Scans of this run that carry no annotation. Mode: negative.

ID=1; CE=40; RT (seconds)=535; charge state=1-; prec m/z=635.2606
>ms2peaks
	(58.904 9)
	(78.958 74)
	(82.927 9)
	(85.994 10)
	(152.995 41)
	(158.977 11)
	(171.005 23)
	(218.227 100)
	(225.093 9)
	(226.968 14)
	(250.142 11)
	(337.970 10)
	(536.523 11)
	(635.268 11)

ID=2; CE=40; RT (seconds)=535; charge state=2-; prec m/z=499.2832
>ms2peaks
	(78.958 19)
	(80.742 9)
	(103.892 9)
	(110.651 9)
	(128.729 9)
	(142.549 9)
	(152.994 36)
	(158.977 19)
	(218.242 100)
	(227.201 22)
	(253.218 26)
	(255.232 14)
	(267.235 12)
	(292.325 11)
	(303.444 17)
	(499.278 34)
	(528.137 11)

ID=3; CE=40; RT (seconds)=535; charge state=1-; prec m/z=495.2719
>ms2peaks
	(78.958 60)
	(112.984 29)
	(152.994 27)
	(218.229 67)
	(218.273 24)
	(224.820 31)
	(224.885 23)
	(267.233 100)
	(281.007 19)
	(290.949 33)
	(425.087 20)
	(495.274 51)

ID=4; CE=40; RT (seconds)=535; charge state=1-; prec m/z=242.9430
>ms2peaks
	(118.965 17)
	(146.960 73)
	(160.976 4)
	(174.955 100)
	(219.232 8)

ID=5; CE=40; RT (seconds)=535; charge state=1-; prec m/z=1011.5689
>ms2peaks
	(78.958 75)
	(96.968 6)
	(150.979 2)
	(152.995 100)
	(171.005 2)
	(196.037 2)
	(253.217 26)
	(267.233 25)
	(546.283 17)
	(560.299 15)
	(1011.569 29)

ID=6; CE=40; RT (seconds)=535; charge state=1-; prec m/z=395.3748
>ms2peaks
	(78.958 3)
	(110.984 2)
	(185.021 3)
	(227.202 100)
	(228.205 5)

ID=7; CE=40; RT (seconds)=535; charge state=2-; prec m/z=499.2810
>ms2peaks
	(78.958 16)
	(152.994 50)
	(153.343 14)
	(158.977 21)
	(217.572 100)
	(217.599 80)
	(253.217 39)
	(255.231 30)
	(257.452 17)
	(267.234 20)
	(281.247 16)
	(303.440 17)
	(480.994 14)
	(499.278 36)
	(513.375 14)
	(610.668 16)
	(748.253 14)
	(961.180 15)

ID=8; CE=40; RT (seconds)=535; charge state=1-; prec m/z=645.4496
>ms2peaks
	(78.958 18)
	(119.112 16)
	(135.898 14)
	(174.956 20)
	(217.803 14)
	(224.804 20)
	(224.826 21)
	(227.201 46)
	(267.233 100)

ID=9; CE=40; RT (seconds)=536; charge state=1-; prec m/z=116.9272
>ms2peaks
	(99.925 19)
	(100.925 3)
	(116.928 100)

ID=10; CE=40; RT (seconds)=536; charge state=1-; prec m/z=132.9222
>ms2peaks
	(100.932 6)
	(115.919 100)
	(116.920 8)
	(117.917 5)
	(132.922 12)

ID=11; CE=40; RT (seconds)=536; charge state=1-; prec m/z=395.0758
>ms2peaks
	(78.958 2)
	(110.984 2)
	(185.021 2)
	(227.201 100)
	(228.204 2)

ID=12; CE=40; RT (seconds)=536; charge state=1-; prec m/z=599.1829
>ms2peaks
	(52.045 3)
	(78.958 7)
	(112.984 13)
	(152.996 5)
	(219.036 25)
	(227.201 100)
	(229.158 3)
	(253.217 9)
	(267.234 3)
	(301.083 3)
	(395.219 38)
	(463.205 25)
	(582.667 4)

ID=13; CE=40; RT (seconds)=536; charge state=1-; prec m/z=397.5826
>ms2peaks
	(78.958 5)
	(96.959 13)
	(110.984 3)
	(187.025 2)
	(218.009 8)
	(227.201 69)
	(228.205 54)
	(229.207 100)
	(230.210 3)

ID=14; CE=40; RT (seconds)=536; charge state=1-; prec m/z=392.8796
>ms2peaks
	(79.041 15)
	(219.046 24)
	(219.087 47)
	(224.801 28)
	(224.823 19)
	(225.185 100)
	(302.687 14)
	(365.307 18)

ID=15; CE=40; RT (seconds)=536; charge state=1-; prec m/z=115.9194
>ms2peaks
	(99.925 33)
	(100.925 1)
	(115.920 100)

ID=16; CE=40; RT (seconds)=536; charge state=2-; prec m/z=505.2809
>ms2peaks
	(78.958 29)
	(140.010 4)
	(152.995 70)
	(196.037 7)
	(214.048 2)
	(218.084 15)
	(241.218 2)
	(253.217 97)
	(254.220 6)
	(267.233 100)
	(268.235 6)
	(464.279 2)
	(505.280 81)
	(560.306 3)
	(589.324 4)
	(603.342 5)
	(743.329 10)
	(757.347 13)

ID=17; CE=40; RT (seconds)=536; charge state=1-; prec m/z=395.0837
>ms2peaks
	(78.958 3)
	(110.984 2)
	(185.021 3)
	(227.201 100)
	(228.205 2)

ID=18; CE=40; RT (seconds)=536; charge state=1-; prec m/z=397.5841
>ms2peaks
	(78.958 5)
	(96.959 11)
	(110.984 3)
	(185.021 2)
	(219.076 4)
	(227.201 73)
	(228.204 54)
	(229.207 100)
	(230.210 2)

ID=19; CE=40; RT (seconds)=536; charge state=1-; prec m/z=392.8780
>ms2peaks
	(136.093 8)
	(218.177 100)
	(225.185 59)
	(267.069 9)

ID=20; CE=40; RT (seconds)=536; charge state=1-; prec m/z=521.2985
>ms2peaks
	(63.946 2)
	(78.958 8)
	(112.984 100)
	(117.980 2)
	(152.995 13)
	(180.973 14)
	(217.901 26)
	(227.201 9)
	(228.205 6)
	(230.949 2)
	(248.960 36)
	(267.232 34)
	(268.235 3)
	(292.059 2)
	(311.031 2)
	(316.945 12)
	(464.275 2)
	(479.480 2)

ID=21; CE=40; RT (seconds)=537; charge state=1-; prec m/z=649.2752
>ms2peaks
	(78.958 100)
	(152.995 69)
	(164.857 8)
	(171.006 39)
	(217.768 50)
	(267.235 11)
	(421.237 15)
	(649.283 35)

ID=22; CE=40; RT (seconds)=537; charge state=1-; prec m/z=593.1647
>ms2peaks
	(78.958 43)
	(146.960 10)
	(152.995 55)
	(164.926 9)
	(167.010 20)
	(174.955 18)
	(217.772 100)
	(285.164 8)
	(347.131 12)
	(357.160 17)
	(479.174 39)
	(523.719 9)
	(566.297 10)

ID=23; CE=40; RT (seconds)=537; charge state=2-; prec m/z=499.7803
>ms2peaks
	(78.958 19)
	(102.786 9)
	(125.763 10)
	(142.777 10)
	(152.995 51)
	(218.467 100)
	(227.201 31)
	(241.216 13)
	(241.571 11)
	(253.217 29)
	(255.232 28)
	(267.233 11)
	(281.247 17)
	(303.232 12)
	(304.831 10)
	(368.400 12)
	(460.567 10)
	(748.729 12)

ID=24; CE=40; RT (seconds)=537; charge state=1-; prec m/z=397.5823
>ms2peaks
	(78.958 5)
	(96.959 10)
	(110.984 4)
	(185.022 3)
	(187.025 2)
	(227.201 73)
	(228.205 53)
	(229.207 100)
	(230.209 4)

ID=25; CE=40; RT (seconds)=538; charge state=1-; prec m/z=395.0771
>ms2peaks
	(78.958 4)
	(110.984 4)
	(185.021 3)
	(227.201 67)
	(228.205 100)

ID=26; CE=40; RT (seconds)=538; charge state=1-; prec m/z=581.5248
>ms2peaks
	(78.958 85)
	(90.004 7)
	(129.019 13)
	(152.995 100)
	(153.998 16)
	(171.003 7)
	(253.302 7)
	(254.220 11)
	(268.237 13)
	(271.072 8)
	(407.219 16)
	(408.223 40)
	(432.969 8)
	(447.289 9)
	(449.459 8)
	(451.267 12)

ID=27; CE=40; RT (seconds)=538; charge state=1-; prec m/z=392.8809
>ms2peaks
	(101.990 10)
	(119.897 10)
	(172.164 11)
	(218.052 24)
	(218.077 100)
	(225.185 74)
	(325.188 11)
	(365.684 11)

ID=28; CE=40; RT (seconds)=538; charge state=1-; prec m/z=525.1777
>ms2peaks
	(78.958 48)
	(164.925 26)
	(167.010 48)
	(219.894 100)
	(219.920 35)
	(403.745 27)
	(479.174 71)

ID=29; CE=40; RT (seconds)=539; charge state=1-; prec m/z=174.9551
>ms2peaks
	(118.965 35)
	(146.960 100)
	(160.976 6)
	(174.955 14)

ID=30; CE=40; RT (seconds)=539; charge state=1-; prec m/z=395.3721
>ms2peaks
	(78.958 2)
	(110.984 2)
	(185.021 3)
	(227.201 100)
	(228.205 5)

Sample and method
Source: Edwardsiella tarda
Acquired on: Agilent 6470A
Treatment: exogenous L-arginine
Strain: ATCC 15947
Time: 5 h
Material: Bacterial cells
Medium: M9 minimal medium
Sample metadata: sample source: Wild-type
Title: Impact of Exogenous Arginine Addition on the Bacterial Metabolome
